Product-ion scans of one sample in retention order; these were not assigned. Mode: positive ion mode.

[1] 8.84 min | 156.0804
mass | relative abundance
:-: | :-:
126.0330 | 2
139.0509 | 23
156.0810 | 100

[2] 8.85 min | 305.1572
mass | relative abundance
:-: | :-:
113.0599 | 13
157.9313 | 15
162.9045 | 13
163.9135 | 11
169.0542 | 14
172.7920 | 11
186.1091 | 12
195.1118 | 12
239.0815 | 11
244.2150 | 17
249.1309 | 14
303.1281 | 10
305.1554 | 100

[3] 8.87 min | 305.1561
mass | relative abundance
:-: | :-:
107.9666 | 13
135.1167 | 11
138.9030 | 9
149.0256 | 13
156.1349 | 6
175.0968 | 7
181.0930 | 14
185.0921 | 13
191.1167 | 11
220.0651 | 6
230.9892 | 1
239.1245 | 8
262.8451 | 7
264.1618 | 9
269.1388 | 7
280.8990 | 9
282.0497 | 8
288.2033 | 7
303.1398 | 11
305.1587 | 100

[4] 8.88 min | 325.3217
mass | relative abundance
:-: | :-:
90.9783 | 25
95.0489 | 27
113.0957 | 22
126.9720 | 16
158.9673 | 23
159.8987 | 9
163.1507 | 23
167.1467 | 27
179.0733 | 6
185.8894 | 22
190.0846 | 31
190.8969 | 23
199.1771 | 30
200.1089 | 22
211.0949 | 29
221.2139 | 6
228.1725 | 20
230.8683 | 24
252.0852 | 22
265.2519 | 22
277.2223 | 31
279.9035 | 27
282.2802 | 17
284.0735 | 19
284.8112 | 22
285.2710 | 18
285.8119 | 18
299.0778 | 22
306.1261 | 15
309.1006 | 24
323.3120 | 23
325.3213 | 100

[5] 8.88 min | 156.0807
mass | relative abundance
:-: | :-:
86.0721 | 16
96.9169 | 17
98.0614 | 18
113.1021 | 11
114.0662 | 20
114.1044 | 17
137.1022 | 14
138.0934 | 12
139.1163 | 19
154.0674 | 19
156.0814 | 100

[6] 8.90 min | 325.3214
mass | relative abundance
:-: | :-:
111.1148 | 19
123.1125 | 17
137.0603 | 21
140.1500 | 14
152.0430 | 22
184.8877 | 32
186.8882 | 19
190.9078 | 23
194.1354 | 18
198.1897 | 37
204.8645 | 24
226.1797 | 28
234.1210 | 20
241.1331 | 19
252.9002 | 7
266.1463 | 25
267.2766 | 19
278.1234 | 20
278.2195 | 15
284.1940 | 28
284.8144 | 19
284.9184 | 28
285.2748 | 26
309.7090 | 21
323.1833 | 21
325.3228 | 100

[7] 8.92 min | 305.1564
mass | relative abundance
:-: | :-:
136.0705 | 8
165.0098 | 12
172.1417 | 11
177.1046 | 12
249.0889 | 8
249.1140 | 2
249.1391 | 8
262.8353 | 10
263.0384 | 7
264.1036 | 5
265.1677 | 9
275.1473 | 6
289.1592 | 12
303.1480 | 10
303.1942 | 8
305.1562 | 100

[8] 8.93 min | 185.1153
mass | relative abundance
:-: | :-:
101.0628 | 72
107.9769 | 8
114.9534 | 58
118.9633 | 23
139.0670 | 69
141.0954 | 59
144.1035 | 100
161.9668 | 69
167.0849 | 80
168.9223 | 55

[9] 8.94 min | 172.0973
mass | relative abundance
:-: | :-:
87.0431 | 40
98.0575 | 29
113.0302 | 31
125.0060 | 35
132.0788 | 26
155.1032 | 34
172.0946 | 100

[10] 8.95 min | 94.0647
mass | relative abundance
:-: | :-:
78.0314 | 59
94.0649 | 100

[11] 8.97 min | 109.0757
mass | relative abundance
:-: | :-:
85.2936 | 22
109.0752 | 100

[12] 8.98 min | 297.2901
mass | relative abundance
:-: | :-:
112.1232 | 38
136.0869 | 32
162.9070 | 33
168.0785 | 34
173.1057 | 34
174.0723 | 36
184.8875 | 36
186.1091 | 28
198.2374 | 15
216.1307 | 25
225.0936 | 50
237.1671 | 29
239.0969 | 29
253.2198 | 34
257.1676 | 31
257.2422 | 38
261.0399 | 32
283.1695 | 29
297.2895 | 100

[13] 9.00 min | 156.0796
mass | relative abundance
:-: | :-:
96.0848 | 13
110.0819 | 13
113.1105 | 16
115.0877 | 16
137.0789 | 16
156.0800 | 100

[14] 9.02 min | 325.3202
mass | relative abundance
:-: | :-:
80.9472 | 15
90.9771 | 31
158.9634 | 25
160.8806 | 12
175.0470 | 4
199.1705 | 15
211.0919 | 13
236.8638 | 2
239.2935 | 3
242.1561 | 9
243.1440 | 16
264.2360 | 12
267.1624 | 20
267.2762 | 27
279.1256 | 16
281.2688 | 15
282.3168 | 12
283.2061 | 5
284.8076 | 16
285.2742 | 15
305.0694 | 4
307.1600 | 21
310.3145 | 9
325.3228 | 100

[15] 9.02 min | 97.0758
mass | relative abundance
:-: | :-:
96.0439 | 22
97.0402 | 30
97.0755 | 100

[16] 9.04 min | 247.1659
mass | relative abundance
:-: | :-:
87.0432 | 83
107.9666 | 85
124.0856 | 79
125.0882 | 34
125.8967 | 24
136.0737 | 50
142.9959 | 20
148.0854 | 46
172.0952 | 55
173.0979 | 37
175.0968 | 32
182.9143 | 24
186.1134 | 74
186.1317 | 50
188.0344 | 33
200.0695 | 16
204.0913 | 29
206.1398 | 48
206.1658 | 30
211.1181 | 33
247.1675 | 100

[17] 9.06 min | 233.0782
mass | relative abundance
:-: | :-:
87.0395 | 25
88.0459 | 35
96.9209 | 27
120.0523 | 26
130.0860 | 33
134.0236 | 26
161.0700 | 23
162.1036 | 31
172.0967 | 65
172.8260 | 23
173.0965 | 31
175.1258 | 18
184.8879 | 36
185.8868 | 31
190.9035 | 37
190.9382 | 24
191.1305 | 28
192.1378 | 35
216.0518 | 14
217.1081 | 19
231.1827 | 28
233.0787 | 100

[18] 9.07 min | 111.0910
mass | relative abundance
:-: | :-:
83.0609 | 13
111.0928 | 100

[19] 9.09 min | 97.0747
mass | relative abundance
:-: | :-:
77.9612 | 33
79.5864 | 34
97.0765 | 100

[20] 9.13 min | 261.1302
mass | relative abundance
:-: | :-:
90.0609 | 5
91.8718 | 3
91.9442 | 2
91.9957 | 2
95.0547 | 6
97.0716 | 5
156.9882 | 6
168.0836 | 6
172.0974 | 11
176.0821 | 4
176.1190 | 5
190.1367 | 4
192.9461 | 3
202.0909 | 6
202.1163 | 7
216.1248 | 4
217.0054 | 4
218.0640 | 1
218.1257 | 3
239.9029 | 7
242.1221 | 5
243.1131 | 6
258.9849 | 5
259.1129 | 4
261.1296 | 100

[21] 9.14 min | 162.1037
mass | relative abundance
:-: | :-:
89.0355 | 33
121.0739 | 28
122.0867 | 35
146.0624 | 11
147.0878 | 34
162.1030 | 100

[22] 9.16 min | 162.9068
mass | relative abundance
:-: | :-:
87.0135 | 24
105.0346 | 36
108.0678 | 74
135.0035 | 88
146.0384 | 8
147.0878 | 83
148.0878 | 17
162.9052 | 100

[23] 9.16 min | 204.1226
mass | relative abundance
:-: | :-:
87.0432 | 75
101.0568 | 97
118.9742 | 38
130.0915 | 87
143.0505 | 32
144.0701 | 100
162.9044 | 87
188.0970 | 62

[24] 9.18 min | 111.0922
mass | relative abundance
:-: | :-:
110.0257 | 13
110.0701 | 29
111.0685 | 35
111.0915 | 100

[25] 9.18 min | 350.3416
mass | relative abundance
:-: | :-:
98.9217 | 21
151.1545 | 30
191.1799 | 19
196.1323 | 14
210.1889 | 13
216.9733 | 14
221.0838 | 16
223.1194 | 16
229.1647 | 20
238.1264 | 20
264.7729 | 12
265.1646 | 12
266.2502 | 16
284.9555 | 19
286.2289 | 16
289.1729 | 23
291.1914 | 12
294.0960 | 10
294.1710 | 17
302.1700 | 11
304.2576 | 17
304.2957 | 17
305.2433 | 26
310.1046 | 15
322.3226 | 18
323.1906 | 15
325.3494 | 9
333.2941 | 22
343.3246 | 21
348.0599 | 12
348.1972 | 19
348.3419 | 18
348.4300 | 20
350.3414 | 100

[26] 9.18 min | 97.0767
mass | relative abundance
:-: | :-:
93.9531 | 2
97.0774 | 100

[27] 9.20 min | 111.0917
mass | relative abundance
:-: | :-:
98.9474 | 21
111.0916 | 100

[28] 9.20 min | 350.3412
mass | relative abundance
:-: | :-:
90.9783 | 13
101.0688 | 5
121.1023 | 16
133.0860 | 9
141.1332 | 19
167.1441 | 4
168.8423 | 5
193.1560 | 15
194.2047 | 12
198.1813 | 11
212.1882 | 2
221.1902 | 18
226.2066 | 9
247.1254 | 12
250.1381 | 15
267.9495 | 15
277.7323 | 12
278.1798 | 13
289.1424 | 15
296.1829 | 17
303.2214 | 11
316.3007 | 11
323.3156 | 5
333.3085 | 7
334.2093 | 10
335.2896 | 9
344.7923 | 10
347.1109 | 20
347.7594 | 6
350.3434 | 100

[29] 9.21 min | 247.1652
mass | relative abundance
:-: | :-:
80.9454 | 39
101.0608 | 48
105.1447 | 48
107.9748 | 52
109.0788 | 42
124.0866 | 100
125.0877 | 55
136.0845 | 48
163.9083 | 39
165.1119 | 41
166.0919 | 48
172.1000 | 55
186.1151 | 48
186.1202 | 54
189.1127 | 43
204.1196 | 54
207.0959 | 43
247.1687 | 37

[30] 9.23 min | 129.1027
mass | relative abundance
:-: | :-:
82.0618 | 34
129.1045 | 100

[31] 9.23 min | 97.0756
mass | relative abundance
:-: | :-:
84.9413 | 25
97.0755 | 100

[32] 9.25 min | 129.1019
mass | relative abundance
:-: | :-:
128.0811 | 19
128.1148 | 11
129.0708 | 4
129.1020 | 100

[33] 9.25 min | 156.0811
mass | relative abundance
:-: | :-:
155.0538 | 15
156.0798 | 100

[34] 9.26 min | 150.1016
mass | relative abundance
:-: | :-:
80.9472 | 28
96.0478 | 40
96.0634 | 26
106.1378 | 33
108.0574 | 23
108.0822 | 10
110.0577 | 49
124.0873 | 17
132.9713 | 16
134.0654 | 32
135.1259 | 3
150.1019 | 100

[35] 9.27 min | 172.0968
mass | relative abundance
:-: | :-:
87.0413 | 45
88.0458 | 45
102.0868 | 47
114.0874 | 42
117.0713 | 41
130.0417 | 24
130.0621 | 38
143.0838 | 20
159.8559 | 43
172.0993 | 100

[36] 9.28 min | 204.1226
mass | relative abundance
:-: | :-:
101.0674 | 100
130.0843 | 73
134.9966 | 67
136.0682 | 24
143.0696 | 94
143.9317 | 63
144.1035 | 99
153.0621 | 41
162.9076 | 60
164.0764 | 50
164.0993 | 80
177.0808 | 61
189.0799 | 70

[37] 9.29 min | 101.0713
mass | relative abundance
:-: | :-:
80.3205 | 14
101.0711 | 100

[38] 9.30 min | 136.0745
mass | relative abundance
:-: | :-:
135.0634 | 25
135.0918 | 34
136.0180 | 39
136.0760 | 100
136.1111 | 17

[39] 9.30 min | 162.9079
mass | relative abundance
:-: | :-:
120.0588 | 90
122.0669 | 100
128.9692 | 78
133.0723 | 83

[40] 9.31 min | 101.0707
mass | relative abundance
:-: | :-:
100.2788 | 9
101.0708 | 100
101.1067 | 14

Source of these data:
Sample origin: Homo sapiens
Instrument: maXis (Bruker Daltonics maXis series)
Preparation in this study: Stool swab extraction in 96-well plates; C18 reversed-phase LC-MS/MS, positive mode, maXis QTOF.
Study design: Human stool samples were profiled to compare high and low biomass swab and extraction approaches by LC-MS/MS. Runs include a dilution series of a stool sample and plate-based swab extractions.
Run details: material: human stool
Dataset: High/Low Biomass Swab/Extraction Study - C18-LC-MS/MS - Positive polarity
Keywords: HighBiomass, LowBiomass
